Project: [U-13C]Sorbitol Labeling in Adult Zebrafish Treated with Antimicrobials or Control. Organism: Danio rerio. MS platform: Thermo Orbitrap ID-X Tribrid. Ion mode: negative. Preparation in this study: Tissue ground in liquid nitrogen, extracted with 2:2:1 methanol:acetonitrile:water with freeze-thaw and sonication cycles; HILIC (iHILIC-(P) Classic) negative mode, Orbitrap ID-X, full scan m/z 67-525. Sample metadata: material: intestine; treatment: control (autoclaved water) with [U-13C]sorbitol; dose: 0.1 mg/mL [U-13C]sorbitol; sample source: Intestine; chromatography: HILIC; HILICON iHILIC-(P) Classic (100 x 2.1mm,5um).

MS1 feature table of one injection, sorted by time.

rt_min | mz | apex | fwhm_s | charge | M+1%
17.66 | 89.024 | 1.3e5 | 2 | - | -
17.71 | 78.959 | 2.6e4 | 5 | - | -
17.72 | 125.900 | 4.0e4 | 13 | - | -
17.72 | 120.038 | 2.1e4 | 8 | - | -
17.74 | 125.900 | 3.1e4 | 5 | - | -
17.74 | 141.020 | 8.3e3 | 31 | - | -
17.77 | 120.038 | 1.7e4 | 4 | - | -
17.81 | 89.025 | 1.3e5 | 5 | - | -
17.81 | 496.026 | 1.2e4 | 10 | 1 | 12
17.81 | 342.044 | 4.3e3 | 8 | - | -
17.82 | 302.052 | 2.2e4 | 9 | 1 | 12
17.83 | 78.959 | 2.5e4 | 8 | - | -
17.88 | 120.038 | 1.7e4 | 18 | - | -
17.88 | 99.007 | 4.8e3 | 4 | - | -
17.89 | 174.952 | 1.3e4 | 2 | - | -
17.91 | 121.031 | 8.2e3 | 19 | - | -
17.91 | 110.024 | 3.7e3 | 14 | - | -
17.97 | 174.952 | 1.2e4 | 4 | - | -
17.98 | 78.959 | 2.8e4 | 8 | - | -
18.02 | 78.959 | 2.9e4 | 4 | - | -
18.04 | 78.959 | 3.3e4 | 12 | - | -
18.07 | 125.900 | 4.1e4 | 9 | - | -
18.08 | 174.952 | 1.3e4 | 9 | - | -
18.13 | 89.025 | 1.3e5 | 4 | - | -
18.13 | 130.087 | 2.9e4 | 113 | - | -
18.15 | 117.020 | 3.5e3 | 5 | - | -
18.16 | 174.961 | 3.4e4 | 128 | - | -
18.16 | 174.952 | 1.3e4 | 4 | - | -
18.16 | 141.020 | 8.5e3 | 25 | - | -
18.18 | 120.038 | 1.6e4 | 6 | - | -
18.18 | 123.988 | 3.6e3 | 7 | - | -
18.23 | 120.038 | 1.7e4 | 8 | - | -
18.25 | 73.029 | 2.8e4 | 153 | - | -
18.25 | 78.959 | 2.2e4 | 3 | - | -
18.25 | 121.031 | 9.1e3 | 5 | - | -
18.26 | 174.952 | 1.2e4 | 6 | - | -
18.29 | 156.949 | 3.8e3 | 37 | - | -
18.29 | 127.015 | 3.4e3 | 4 | - | -
18.30 | 78.959 | 2.6e4 | 4 | - | -
18.33 | 125.900 | 3.6e4 | 4 | - | -
18.36 | 174.952 | 1.2e4 | 3 | - | -
18.38 | 174.960 | 3.5e4 | 68 | - | -
18.39 | 141.020 | 9.6e3 | 21 | - | -
18.40 | 78.959 | 2.6e4 | 13 | - | -
18.40 | 121.031 | 8.2e3 | 16 | - | -
18.40 | 88.004 | 3.4e3 | 5 | - | -
18.42 | 125.900 | 4.1e4 | 5 | - | -
18.42 | 99.007 | 5.0e3 | 2 | - | -
18.47 | 174.952 | 1.3e4 | 5 | - | -
18.49 | 120.038 | 1.8e4 | 8 | - | -
18.49 | 141.020 | 9.1e3 | 25 | - | -
18.53 | 121.031 | 8.0e3 | 3 | - | -
18.53 | 238.895 | 5.4e3 | 5 | - | -
18.55 | 112.052 | 9.1e3 | 2 | - | -
18.56 | 125.900 | 4.0e4 | 6 | - | -
18.57 | 89.024 | 1.3e5 | 2 | 1 | 1
18.57 | 78.959 | 2.6e4 | 6 | - | -
18.60 | 414.856 | 6.5e3 | 13 | - | -
18.60 | 240.895 | 6.2e3 | 11 | - | -
18.60 | 99.007 | 5.1e3 | 2 | - | -
18.61 | 260.873 | 9.9e3 | 12 | - | -
18.61 | 121.031 | 6.9e3 | 6 | - | -
18.61 | 436.838 | 5.9e3 | 13 | - | -
18.62 | 120.039 | 1.8e4 | 4 | - | -
18.68 | 78.959 | 2.4e4 | 10 | - | -
18.70 | 125.900 | 3.5e4 | 4 | - | -
18.71 | 78.959 | 2.1e4 | 4 | - | -
18.71 | 141.020 | 6.4e3 | 19 | - | -
18.76 | 174.952 | 1.2e4 | 3 | - | -
18.79 | 174.961 | 2.5e4 | 44 | - | -
18.79 | 141.021 | 4.3e3 | 2 | - | -
18.80 | 120.038 | 1.8e4 | 7 | - | -
18.83 | 141.019 | 7.3e3 | 5 | - | -
18.83 | 151.043 | 3.4e3 | 34 | - | -
18.84 | 89.025 | 1.3e5 | 2 | - | -
18.85 | 78.959 | 2.6e4 | 4 | - | -
18.86 | 174.952 | 1.0e4 | 4 | - | -
18.88 | 116.934 | 1.8e4 | 91 | - | -
18.91 | 121.031 | 8.8e3 | 24 | - | -
18.92 | 78.959 | 2.6e4 | 2 | - | -
18.93 | 125.900 | 4.1e4 | 11 | - | -
18.94 | 114.936 | 5.6e4 | 19 | - | -
18.94 | 94.981 | 4.6e4 | 5 | - | -
18.95 | 174.952 | 1.1e4 | 5 | - | -
18.96 | 141.020 | 1.0e4 | 13 | - | -
19.02 | 89.024 | 1.3e5 | 2 | - | -
19.03 | 147.030 | 3.6e3 | 4 | - | -
19.04 | 125.900 | 3.8e4 | 7 | - | -
19.05 | 141.020 | 6.7e3 | 19 | - | -
19.06 | 78.959 | 2.4e4 | 3 | - | -
19.07 | 99.007 | 6.4e3 | 3 | - | -
19.07 | 124.041 | 4.7e3 | 9 | 1 | 13
19.08 | 120.038 | 1.8e4 | 2 | - | -
19.09 | 174.952 | 1.4e4 | 11 | - | -
19.09 | 121.031 | 7.2e3 | 6 | - | -
19.11 | 174.960 | 3.7e4 | 27 | - | -
19.11 | 78.959 | 2.4e4 | 11 | - | -
19.12 | 141.020 | 1.1e4 | 10 | - | -
19.12 | 156.949 | 3.8e3 | 22 | - | -
19.12 | 106.041 | 3.4e3 | 6 | - | -
